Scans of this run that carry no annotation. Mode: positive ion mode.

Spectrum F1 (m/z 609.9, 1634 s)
#M/Z	relative abundance
261.5	5
284.7	11
291.8	4
307.7	22
321.5	10
325.3	6
354.8	100
370.8	5

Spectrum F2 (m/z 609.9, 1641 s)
#M/Z	relative abundance
284.6	11
298.5	5
307.7	22
321.6	6
354.8	100
372.4	9
395.2	10

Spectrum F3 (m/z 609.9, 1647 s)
#M/Z	relative abundance
238.6	9
261.4	11
284.7	7
298.5	8
307.7	52
324.7	7
325.5	8
354.8	100
370.8	6
414.8	11

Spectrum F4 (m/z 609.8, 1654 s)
#M/Z	relative abundance
284.6	15
307.6	30
321.6	11
324.4	6
325.3	8
354.8	100
370.4	10
372.4	10
414.6	6
488.7	7

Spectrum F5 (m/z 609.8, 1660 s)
#M/Z	relative abundance
284.7	22
291.7	6
293.7	4
298.7	5
307.7	24
354.8	100
372.2	9
414.8	7
541.8	4
578.3	4

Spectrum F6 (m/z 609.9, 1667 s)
#M/Z	relative abundance
238.5	8
284.6	23
289.6	5
298.4	7
307.7	33
321.1	6
325.2	11
354.8	100
371.3	7
372.6	5

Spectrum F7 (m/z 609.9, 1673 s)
#M/Z	relative abundance
284.6	19
298.5	6
307.7	40
321.4	12
322.4	4
325.4	11
354.8	100
370.7	5

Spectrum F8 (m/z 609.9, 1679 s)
#M/Z	relative abundance
238.5	15
283.8	5
284.7	7
307.7	24
309.2	10
324.8	7
325.4	8
354.8	100
414.6	6
488.8	9

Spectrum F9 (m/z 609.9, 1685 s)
#M/Z	relative abundance
238.5	5
261.5	7
284.7	20
291.8	6
307.8	43
321.6	11
325.4	5
354.8	100
358.7	7
441.4	7

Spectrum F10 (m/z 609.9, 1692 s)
#M/Z	relative abundance
238.6	5
284.5	6
307.6	30
321.0	6
325.2	14
354.8	100
370.6	6
441.4	7
488.7	5
592.7	5

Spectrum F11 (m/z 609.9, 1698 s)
#M/Z	relative abundance
238.0	5
268.6	5
284.6	8
307.6	27
321.4	7
322.6	10
354.8	100
367.5	5
372.2	7
414.7	10

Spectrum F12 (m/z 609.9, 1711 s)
#M/Z	relative abundance
247.7	6
261.3	7
282.7	4
284.5	10
291.9	9
298.5	14
307.7	26
354.8	100
370.6	8

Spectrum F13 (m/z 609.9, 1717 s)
#M/Z	relative abundance
284.4	6
291.8	5
307.7	17
321.5	10
354.8	100
370.8	6
414.8	6

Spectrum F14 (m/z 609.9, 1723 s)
#M/Z	relative abundance
261.6	9
269.0	15
284.8	13
289.7	7
291.7	12
298.7	10
307.7	27
321.5	5
354.7	100

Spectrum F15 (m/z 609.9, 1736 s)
#M/Z	relative abundance
284.6	26
291.8	11
297.7	5
307.7	20
309.4	5
321.4	9
354.8	100
370.7	4
395.6	6

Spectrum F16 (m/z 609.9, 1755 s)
#M/Z	relative abundance
284.7	5
298.4	6
307.6	28
321.4	12
354.8	100
575.6	6

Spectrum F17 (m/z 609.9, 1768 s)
#M/Z	relative abundance
238.6	5
266.9	4
284.7	8
289.7	5
307.8	19
321.5	12
354.8	100

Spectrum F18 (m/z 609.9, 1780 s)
#M/Z	relative abundance
238.6	6
260.8	4
284.6	4
298.5	14
307.6	22
321.4	4
325.1	6
354.8	100
372.6	4

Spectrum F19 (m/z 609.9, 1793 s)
#M/Z	relative abundance
260.1	7
268.7	8
284.5	15
307.5	32
321.0	7
321.6	12
325.4	9
354.8	100
372.8	16
591.3	6

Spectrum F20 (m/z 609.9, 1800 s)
#M/Z	relative abundance
238.4	9
261.5	7
284.6	20
291.7	8
298.6	6
307.7	35
308.8	9
321.5	5
354.7	100
576.2	8

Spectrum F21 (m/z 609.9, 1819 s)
#M/Z	relative abundance
284.6	13
298.6	9
307.7	31
321.6	9
322.4	4
354.8	100

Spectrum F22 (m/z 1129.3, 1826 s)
#M/Z	relative abundance
439.0	4
583.1	2
641.1	4
713.3	7
845.1	12
1047.4	3
1085.5	3
1097.3	3
1111.4	5
1129.4	100

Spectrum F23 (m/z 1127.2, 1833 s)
#M/Z	relative abundance
438.9	5
711.2	27
763.5	4
843.2	19
951.4	8
973.1	9
1047.5	8
1095.4	4
1109.4	10
1127.4	100

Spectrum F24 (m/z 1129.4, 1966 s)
#M/Z	relative abundance
439.2	2
641.1	2
713.1	12
763.4	1
845.2	8
975.4	3
1047.5	5
1085.3	3
1111.3	5
1129.4	100

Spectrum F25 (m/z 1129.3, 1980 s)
#M/Z	relative abundance
641.2	5
711.1	4
712.1	3
713.2	18
845.2	11
975.5	5
1047.4	3
1085.6	5
1111.4	3
1129.4	100

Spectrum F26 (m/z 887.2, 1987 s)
#M/Z	relative abundance
531.2	4
591.1	100
607.1	36
608.1	9
609.1	30
869.1	59
887.1	6

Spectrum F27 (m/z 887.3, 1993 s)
#M/Z	relative abundance
591.1	100
607.1	21
608.0	10
609.2	37
869.1	63

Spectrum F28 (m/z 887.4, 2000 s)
#M/Z	relative abundance
591.1	100
607.1	15
608.1	12
609.1	33
869.1	62

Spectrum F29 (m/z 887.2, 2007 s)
#M/Z	relative abundance
591.1	100
607.1	36
608.1	11
609.1	38
869.2	55

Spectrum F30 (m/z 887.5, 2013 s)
#M/Z	relative abundance
531.1	7
591.1	100
607.1	20
608.1	14
609.1	40
869.1	69

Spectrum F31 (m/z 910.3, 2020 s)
#M/Z	relative abundance
613.0	10
614.1	6
631.1	100
632.0	47
908.5	4
910.4	19

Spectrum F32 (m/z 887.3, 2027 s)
#M/Z	relative abundance
591.1	100
607.1	30
608.2	10
609.1	36
869.2	57

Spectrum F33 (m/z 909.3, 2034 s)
#M/Z	relative abundance
537.3	8
587.1	9
613.1	13
630.3	4
631.1	100
632.1	6
909.3	13

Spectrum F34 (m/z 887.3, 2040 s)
#M/Z	relative abundance
591.0	100
607.0	25
608.1	16
609.1	28
869.2	59

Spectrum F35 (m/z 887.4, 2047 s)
#M/Z	relative abundance
531.2	4
591.1	100
607.1	36
608.0	10
609.1	40
869.2	67

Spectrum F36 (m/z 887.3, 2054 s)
#M/Z	relative abundance
591.1	100
607.1	39
608.1	17
609.1	42
868.6	5
869.2	55

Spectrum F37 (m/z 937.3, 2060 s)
#M/Z	relative abundance
491.8	4
599.1	18
600.2	6
625.1	19
625.9	10
627.1	100
657.3	6
658.1	12
659.0	40
905.2	9

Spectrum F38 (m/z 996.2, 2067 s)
#M/Z	relative abundance
583.0	6
641.0	5
658.0	11
658.9	10
689.9	7
716.8	5
718.0	100
920.2	10
937.1	37
996.2	76

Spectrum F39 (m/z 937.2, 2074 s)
#M/Z	relative abundance
553.1	6
582.8	7
595.1	10
599.1	39
600.2	6
625.1	19
627.1	100
658.1	20
659.0	62
905.2	14

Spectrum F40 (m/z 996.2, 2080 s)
#M/Z	relative abundance
614.0	7
642.0	8
658.1	30
659.0	17
673.2	6
690.1	7
717.9	100
937.1	40
952.4	7
996.3	100

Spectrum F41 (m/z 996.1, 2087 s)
#M/Z	relative abundance
583.3	21
614.1	5
641.7	10
657.9	6
659.1	24
673.8	6
718.0	100
937.0	24
968.2	18
996.2	77

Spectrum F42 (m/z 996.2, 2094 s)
#M/Z	relative abundance
583.0	8
613.3	8
641.9	8
658.1	18
659.1	6
673.8	13
701.8	5
718.0	100
937.1	68
996.2	94

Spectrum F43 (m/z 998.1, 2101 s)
#M/Z	relative abundance
584.0	7
659.1	8
660.1	6
661.0	11
676.0	10
691.0	12
720.0	100
939.3	34
970.3	19
998.1	96

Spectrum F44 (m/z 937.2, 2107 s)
#M/Z	relative abundance
599.1	27
600.2	8
625.0	15
626.0	11
627.1	100
657.1	7
658.0	19
659.0	66
905.0	10
937.3	8

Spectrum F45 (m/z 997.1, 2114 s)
#M/Z	relative abundance
658.5	9
659.7	15
674.7	13
718.4	56
719.1	37
768.6	11
938.1	61
953.3	12
965.2	12
997.2	100

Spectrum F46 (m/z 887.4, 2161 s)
#M/Z	relative abundance
531.1	4
591.1	100
607.1	18
608.3	8
609.2	23
869.2	66

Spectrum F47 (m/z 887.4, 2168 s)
#M/Z	relative abundance
591.1	100
607.1	16
608.1	10
609.1	32
869.2	47

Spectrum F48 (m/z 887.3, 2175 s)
#M/Z	relative abundance
531.2	5
591.1	100
607.0	12
608.0	9
609.1	35
869.2	54

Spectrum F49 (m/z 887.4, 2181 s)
#M/Z	relative abundance
591.1	100
607.1	12
608.1	5
609.1	37
869.2	57

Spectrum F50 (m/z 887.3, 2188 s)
#M/Z	relative abundance
531.1	5
591.1	100
607.1	13
608.1	8
609.1	35
869.2	58

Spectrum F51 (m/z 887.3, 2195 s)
#M/Z	relative abundance
531.1	8
591.0	100
607.1	16
609.1	36
869.1	54

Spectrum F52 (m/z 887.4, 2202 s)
#M/Z	relative abundance
591.1	100
607.1	9
609.1	39
869.2	55

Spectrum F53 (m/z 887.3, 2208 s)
#M/Z	relative abundance
591.1	100
607.1	10
608.0	6
609.1	39
869.2	58

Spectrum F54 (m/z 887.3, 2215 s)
#M/Z	relative abundance
591.1	100
607.1	15
609.1	40
869.2	63

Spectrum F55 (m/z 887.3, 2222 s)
#M/Z	relative abundance
591.1	100
607.2	7
608.1	5
609.1	25
869.2	51

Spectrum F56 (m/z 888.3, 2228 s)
#M/Z	relative abundance
591.1	100
592.2	21
608.3	6
609.2	33
610.1	10
869.2	94
870.2	26

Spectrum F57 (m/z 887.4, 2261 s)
#M/Z	relative abundance
531.1	4
591.1	100
607.1	7
609.1	39
869.2	52

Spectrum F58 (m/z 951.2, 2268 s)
#M/Z	relative abundance
613.0	12
625.1	5
626.0	5
627.1	100
670.0	4
671.1	6
672.2	8
673.0	43
905.2	14
918.1	6

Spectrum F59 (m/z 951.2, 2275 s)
#M/Z	relative abundance
627.1	100
670.9	4
672.0	8
673.0	45
905.2	11
918.2	5
919.3	5

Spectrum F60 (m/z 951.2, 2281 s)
#M/Z	relative abundance
595.1	6
613.2	5
626.0	5
627.1	100
671.0	4
672.1	11
673.0	43
905.1	14
919.2	5

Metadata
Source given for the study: six distinct collections of cyanobacteria
Mass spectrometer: LCQ Classic
Preparation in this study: Cyanobacterial extracts fractionated into nine fractions by polarity; LC-MS/MS on an LCQ Classic.
Fraction: A
Title: Molecular networking as a dereplication strategy-Figure 3
